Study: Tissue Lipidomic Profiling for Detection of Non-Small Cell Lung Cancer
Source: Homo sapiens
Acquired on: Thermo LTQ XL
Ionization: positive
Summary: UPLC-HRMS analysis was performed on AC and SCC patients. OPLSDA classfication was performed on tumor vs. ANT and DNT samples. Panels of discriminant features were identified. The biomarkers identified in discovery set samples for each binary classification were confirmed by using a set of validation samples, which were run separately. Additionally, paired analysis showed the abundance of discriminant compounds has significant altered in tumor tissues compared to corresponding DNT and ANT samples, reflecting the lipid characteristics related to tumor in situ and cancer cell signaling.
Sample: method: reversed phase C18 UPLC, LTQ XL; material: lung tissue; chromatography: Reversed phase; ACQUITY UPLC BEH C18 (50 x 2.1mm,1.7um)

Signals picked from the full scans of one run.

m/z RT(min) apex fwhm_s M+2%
283.278 1.74 7.3e3 19 -
508.340 1.74 5.0e3 10 -
282.267 1.78 1.5e4 12 -
209.155 1.78 1.4e4 12 -
793.628 1.78 9.8e3 16 -
191.144 1.78 9.0e3 12 -
458.306 1.78 8.8e3 22 -
228.201 1.78 8.2e3 22 -
198.186 1.78 5.6e3 19 -
472.358 1.78 5.3e3 22 -
209.178 1.78 5.3e3 16 -
173.133 1.82 5.1e4 22 -
568.428 1.82 4.2e4 13 -
308.296 1.82 2.2e4 15 -
589.568 1.82 1.9e4 20 -
227.165 1.82 1.5e4 12 -
163.149 1.82 1.1e4 19 -
688.371 1.86 1.5e4 10 -
431.385 1.86 4.9e3 13 -
177.035 1.91 4.0e4 13 -
296.296 1.91 1.5e4 18 -
551.553 1.91 1.2e4 11 -
270.281 1.91 5.7e3 11 -
334.312 1.95 1.3e4 13 -
577.568 1.95 8.8e3 16 -
184.074 2.00 5.1e4 11 -
510.393 2.00 2.2e4 10 -
602.464 2.00 5.2e3 9 -
177.035 2.04 4.1e4 7 -
162.113 2.05 1.2e4 19 -
426.468 2.05 6.8e3 9 -
116.143 2.08 1.0e4 28 -
204.124 2.08 6.5e3 22 -
100.112 2.10 7.3e3 28 -
563.070 2.10 5.2e3 9 -
482.422 2.12 4.3e4 9 -
130.159 2.12 9.8e3 27 -
103.112 2.12 7.2e3 29 -
118.086 2.14 4.4e4 32 -
171.150 2.14 2.7e4 31 -
130.086 2.14 7.9e3 27 -
813.575 2.14 7.1e3 8 -
125.107 2.14 6.1e3 26 -
100.076 2.14 5.9e3 25 -
429.406 2.14 5.1e3 9 -
791.563 2.16 9.1e3 9 -
110.060 2.16 6.2e3 32 -
533.719 2.16 4.9e3 9 -
328.322 2.19 1.9e4 8 -
311.015 2.19 1.6e4 30 -
144.102 2.19 1.0e4 25 -
280.164 2.19 8.4e3 25 -
136.062 2.19 8.3e3 21 -
223.150 2.19 6.1e3 28 -
167.013 2.21 1.4e4 30 -
769.549 2.21 9.6e3 9 -
747.536 2.21 9.0e3 9 -
250.957 2.21 7.3e3 28 -
251.145 2.21 6.0e3 28 -
565.569 2.23 2.3e4 7 -
508.437 2.23 1.2e4 10 -
168.124 2.23 4.7e3 17 -
716.404 2.25 3.6e4 9 -
621.631 2.25 2.6e4 5 -
725.523 2.25 8.3e3 10 -
703.509 2.27 7.2e3 8 -
256.229 2.29 2.2e4 9 -
950.638 2.29 1.2e4 10 20
284.302 2.31 7.2e3 11 -
306.278 2.33 1.6e4 9 -
1156.056 2.33 1.1e4 8 36
1130.039 2.33 9.0e3 6 23
627.562 2.33 8.4e3 8 -
919.803 2.33 5.9e3 9 29
272.224 2.33 5.4e3 10 -
653.578 2.35 1.2e4 10 -
406.330 2.35 1.2e4 17 -
615.581 2.35 6.4e3 9 -
681.997 2.35 6.2e3 8 -
105.042 2.37 2.5e4 10 -
1182.071 2.37 1.3e4 8 34
945.820 2.37 1.1e4 8 -
695.625 2.37 8.2e3 8 -
1208.087 2.37 7.4e3 7 38
197.250 2.37 7.3e3 11 -
642.600 2.37 6.1e3 10 -
790.560 2.37 6.0e3 32 -
284.291 2.40 1.8e4 11 -
593.619 2.40 1.0e4 12 -
721.641 2.40 7.5e3 9 -
641.597 2.42 1.8e4 9 -
679.594 2.42 1.4e4 7 -
681.496 2.42 9.0e3 10 -
197.253 2.42 8.3e3 7 -
971.835 2.42 6.6e3 7 -
466.273 2.42 6.0e3 7 -
310.297 2.42 5.3e3 7 -
486.338 2.44 5.8e3 19 -
552.404 2.46 7.9e3 11 -
659.483 2.46 7.8e3 9 -
413.267 2.46 5.2e3 29 -
637.470 2.48 8.8e3 8 -
615.457 2.52 8.0e3 10 -
638.339 2.56 2.9e4 9 5
353.354 2.56 5.7e3 9 -
121.122 2.58 5.5e4 11 -
272.223 2.58 1.2e4 9 -
256.228 2.60 1.7e4 9 -
593.444 2.60 9.5e3 11 -
312.327 2.64 4.7e3 10 -
647.647 2.66 4.6e4 26 -
122.097 2.66 1.4e4 197 -
591.584 2.66 1.0e4 26 -
571.430 2.66 8.8e3 10 -
490.426 2.66 5.4e3 10 -
549.417 2.68 1.1e4 9 -
100.112 2.68 8.0e3 62 -
104.107 2.75 2.7e4 22 -
167.013 2.77 1.3e4 69 -
527.404 2.77 8.8e3 9 -
788.546 2.77 4.9e3 16 -
118.086 2.80 3.9e4 9 -
112.087 2.80 1.3e4 55 -
195.123 2.80 5.4e3 57 -
505.390 2.82 5.6e3 12 -
162.113 2.84 6.3e3 49 -
104.107 2.89 2.8e4 19 -
368.426 2.89 1.3e4 11 -
490.345 2.89 5.8e3 9 -
538.146 2.91 1.7e4 18 21
144.102 2.91 1.4e4 57 -
223.149 2.91 7.9e3 65 -
168.124 2.93 4.6e3 54 -
118.086 2.95 4.4e4 12 -
186.044 2.95 9.2e3 69 -
141.114 2.95 7.7e3 49 -
172.134 2.95 6.8e3 68 -
121.122 2.98 5.1e4 20 -
228.151 3.04 3.7e4 206 -
622.446 3.04 1.1e4 9 -
250.957 3.04 9.7e3 65 -
104.071 3.07 2.0e4 238 -
110.060 3.07 8.9e3 66 -
136.062 3.07 8.9e3 51 -
398.346 3.07 8.1e3 9 -
205.087 3.07 5.6e3 58 -
289.145 3.07 5.0e3 186 -
121.122 3.11 4.9e4 13 -
962.674 3.18 5.3e3 12 17
955.572 3.18 5.1e3 9 19
103.851 3.20 1.0e4 9 -
103.963 3.20 5.2e3 8 -
939.598 3.22 5.1e3 11 29
590.456 3.25 7.0e3 13 -
510.453 3.27 2.1e4 12 4
484.437 3.31 1.3e4 11 -
586.470 3.34 1.1e4 11 -
346.202 3.34 6.7e3 63 -
118.086 3.36 4.3e4 9 -
642.438 3.36 6.1e3 11 -
528.500 3.36 4.9e3 12 -
410.319 3.38 5.0e3 12 -
174.161 3.45 3.5e4 127 -
488.396 3.45 3.2e4 11 -
104.107 3.45 2.5e4 27 -
177.035 3.47 4.8e4 90 -
536.469 3.47 2.2e4 9 5
429.406 3.49 1.0e4 39 -
419.317 3.54 4.3e4 18 -
338.355 3.58 6.1e3 5 -
1268.181 3.63 4.9e3 9 30
121.122 3.65 5.0e4 28 -
197.251 3.65 5.1e3 15 -
105.042 3.65 4.8e3 11 -
360.325 3.67 2.9e4 10 -
329.354 3.67 1.5e4 11 -
697.659 3.67 1.2e4 10 9
675.651 3.69 1.1e4 8 14
675.718 3.69 5.8e3 14 26
560.505 3.75 7.7e3 10 -
197.249 3.75 5.1e3 14 -
774.566 3.77 9.4e3 13 -
121.122 3.83 5.3e4 4 -
772.550 3.83 7.7e3 9 -
580.434 3.83 5.1e3 13 -
130.086 3.88 8.9e3 71 -
568.428 3.90 6.3e3 11 -
144.102 3.94 1.2e4 71 -
798.567 3.94 1.1e4 12 -
536.505 4.01 2.4e4 24 -
112.087 4.01 6.2e3 48 -
884.546 4.03 6.0e3 16 19
670.470 4.08 2.1e4 14 9
280.164 4.08 1.2e4 69 -
516.427 4.08 1.2e4 9 -
141.114 4.08 7.5e3 68 -
493.351 4.10 1.1e4 9 -
150.113 4.10 4.7e3 23 -
136.062 4.12 9.7e3 65 -
118.086 4.15 4.4e4 24 -
332.187 4.17 2.5e4 219 -
125.107 4.22 8.2e3 105 -
184.170 4.22 6.6e3 66 -
174.161 4.24 3.8e4 44 -
171.150 4.24 3.3e4 198 -
116.143 4.24 1.8e4 144 -
130.159 4.24 1.2e4 118 -
315.160 4.24 1.1e4 124 -
772.551 4.24 7.7e3 13 -
547.521 4.24 7.4e3 8 -
647.514 4.24 6.9e3 11 -
195.123 4.24 4.9e3 66 -
168.124 4.24 4.6e3 60 -
132.102 4.28 1.7e4 106 -
552.198 4.28 1.0e4 8 15
570.445 4.30 1.1e4 11 9
650.478 4.37 5.6e4 11 3
673.530 4.39 2.3e4 8 6
205.087 4.39 6.9e3 68 -
436.343 4.39 6.0e3 60 -
118.086 4.44 4.3e4 9 -
592.472 4.44 1.8e4 11 6
429.406 4.51 1.3e4 54 -
566.456 4.51 9.8e3 11 -
100.076 4.51 6.9e3 67 -
836.547 4.55 3.8e4 13 9
776.236 4.60 5.5e4 8 35
538.484 4.62 2.9e4 9 4
698.501 4.62 1.7e4 9 -
618.487 4.62 4.6e3 11 -
429.374 4.71 3.6e4 9 -
413.267 4.71 5.8e3 92 -
776.582 4.71 4.7e3 12 -
448.392 4.73 2.0e4 9 -
385.352 4.75 4.5e4 68 -
118.086 4.75 4.4e4 9 -
174.161 4.75 3.7e4 87 -
675.679 4.78 2.8e4 27 7
1226.812 4.78 7.6e3 13 -
774.566 4.78 6.8e3 16 -
676.493 4.78 6.3e3 12 -
812.547 4.80 4.4e4 11 7
118.086 4.82 3.9e4 7 -
752.524 4.86 1.3e4 17 11
661.529 4.89 6.0e3 12 -
512.528 4.95 1.3e4 10 -
197.251 4.95 5.3e3 17 -
828.555 4.97 1.1e4 13 16
513.489 4.97 5.8e3 10 -
703.710 4.99 2.1e4 10 -
731.740 4.99 7.0e3 9 15
802.598 4.99 5.4e3 11 -
366.374 5.01 2.7e4 9 -
705.725 5.01 1.4e4 9 -
340.359 5.03 1.4e4 9 -
719.573 5.06 3.7e4 14 8
677.694 5.06 3.1e4 9 7
894.602 5.06 1.0e4 9 14
679.710 5.06 9.5e3 8 -
878.571 5.06 7.6e3 8 -
634.482 5.06 6.2e3 11 -
924.561 5.06 6.2e3 16 26
800.581 5.06 6.1e3 13 -
197.251 5.07 4.8e3 8 -
608.467 5.14 2.6e4 9 -
826.597 5.14 5.7e3 11 -
580.471 5.14 5.1e3 12 -
103.112 5.16 1.2e4 144 -
702.509 5.19 2.0e4 15 6
118.086 5.21 4.3e4 72 -
691.540 5.21 5.7e3 12 -
858.484 5.23 6.5e3 12 28
728.525 5.28 3.9e4 23 -
558.474 5.28 5.9e3 9 -
1187.729 5.28 5.9e3 11 22
521.383 5.30 5.0e4 9 2
544.459 5.30 3.7e4 11 4
900.563 5.30 2.3e4 15 -
698.501 5.30 1.3e4 12 7
717.557 5.32 3.1e4 11 5
526.484 5.32 8.1e3 9 -
537.356 5.32 5.6e3 9 -
838.563 5.37 4.7e4 15 -
814.561 5.37 1.6e4 16 9
722.535 5.39 1.7e4 11 -
870.603 5.41 1.6e4 11 14
839.565 5.45 1.7e4 17 -
686.184 5.45 1.6e4 12 25
429.374 5.48 1.4e4 31 -
428.366 5.48 1.0e4 11 -
876.562 5.50 1.2e4 18 -
1208.801 5.50 5.0e3 9 -
766.540 5.52 4.8e3 17 -
675.526 5.57 7.5e3 10 -
877.564 5.57 5.6e3 18 -
697.527 5.59 8.4e3 10 -
626.217 5.59 5.5e3 11 21
526.521 5.63 1.1e4 10 -
745.508 5.63 4.7e3 10 -
508.473 5.65 4.6e3 11 -
840.577 5.67 1.1e4 16 -
750.567 5.67 5.0e3 10 -
406.330 5.69 1.6e4 47 -
675.679 5.71 3.5e4 57 -
812.524 5.71 5.1e3 9 -
723.543 5.73 2.0e4 11 -
730.529 5.73 9.2e3 8 -
771.524 5.73 8.9e3 10 -
701.528 5.73 7.2e3 14 -
584.563 5.73 7.0e3 10 -
798.565 5.73 5.1e3 14 -
776.522 5.79 6.0e3 11 -
850.253 5.81 2.5e4 8 45
789.549 5.81 1.6e4 15 -
762.509 5.81 8.2e3 10 -
1445.821 5.81 7.6e3 10 -
768.555 5.81 5.8e3 10 -
701.489 5.81 5.2e3 10 -
814.562 5.83 2.7e4 16 11
788.546 5.86 4.9e4 13 -
706.531 5.86 2.9e4 20 -
840.593 5.86 9.5e3 14 -
1439.516 5.86 8.1e3 6 -
594.488 5.90 3.2e4 13 5
780.527 5.90 5.2e3 11 -
1439.536 5.95 5.0e3 8 -
1439.182 5.97 7.7e3 7 -
774.568 6.00 4.1e4 10 8
764.547 6.00 3.7e4 6 8
742.540 6.00 2.1e4 14 11
445.369 6.00 2.1e4 20 -
369.353 6.00 1.9e4 4 -
719.573 6.00 1.5e4 9 -
100.064 6.00 1.3e4 5 -
737.581 6.00 1.1e4 10 -
780.594 6.00 8.0e3 16 -
1444.819 6.00 7.8e3 17 -
926.576 6.00 7.6e3 4 -
328.286 6.00 7.5e3 69 -
705.553 6.00 6.7e3 13 -
701.594 6.00 5.5e3 4 -
1439.599 6.00 5.0e3 15 -
550.418 6.02 6.8e3 9 -
416.366 6.04 2.7e4 6 -
730.587 6.04 1.5e4 10 -
730.496 6.04 1.2e4 14 -
730.522 6.06 3.9e4 13 8
730.566 6.06 3.4e4 9 12
1460.074 6.06 3.3e4 5 42
540.500 6.06 3.2e4 9 -
730.509 6.06 2.9e4 6 10
730.573 6.06 2.4e4 14 18
730.615 6.06 9.3e3 7 -
780.584 6.06 8.0e3 9 -
780.523 6.06 6.5e3 13 -
730.452 6.06 5.2e3 7 -
731.569 6.08 1.7e4 6 -
856.588 6.09 4.6e4 19 11
692.525 6.09 3.1e4 9 -
1486.088 6.09 1.2e4 5 38
727.578 6.09 1.0e4 13 -
182.638 6.09 7.4e3 10 -
584.563 6.11 2.3e4 10 -
807.623 6.11 1.3e4 17 -
914.497 6.11 1.0e4 12 -
806.684 6.11 8.0e3 17 -
734.570 6.11 6.8e3 12 -
806.393 6.11 5.0e3 9 -
752.523 6.12 2.5e4 7 -
197.251 6.12 1.4e4 7 -
806.484 6.12 1.4e4 10 -
846.510 6.12 7.3e3 5 -
467.746 6.12 6.4e3 12 -
1439.270 6.12 6.0e3 8 -
1439.929 6.12 4.8e3 12 -
806.403 6.12 4.8e3 5 -
1207.323 6.14 2.5e4 10 -
746.515 6.14 2.5e4 10 -
1168.318 6.14 2.4e4 6 -
823.533 6.14 1.9e4 10 -
1181.306 6.14 1.8e4 7 -
886.501 6.14 1.2e4 8 -
1168.802 6.14 1.1e4 12 -
1178.795 6.14 8.7e3 12 -
1154.308 6.14 8.6e3 10 -
1203.296 6.14 7.7e3 12 -
773.536 6.14 7.5e3 17 -
1143.796 6.14 6.1e3 9 -
1390.004 6.14 4.7e3 7 -
1244.838 6.16 3.7e4 7 -
837.530 6.16 2.2e4 9 -
712.494 6.16 1.9e4 10 -
197.252 6.16 1.9e4 8 -
795.518 6.16 1.7e4 13 -
1178.292 6.16 1.6e4 8 -
407.333 6.16 1.1e4 13 -
798.526 6.16 1.1e4 9 -
807.649 6.16 1.0e4 12 -
360.325 6.16 9.2e3 13 -
756.611 6.16 8.6e3 6 -
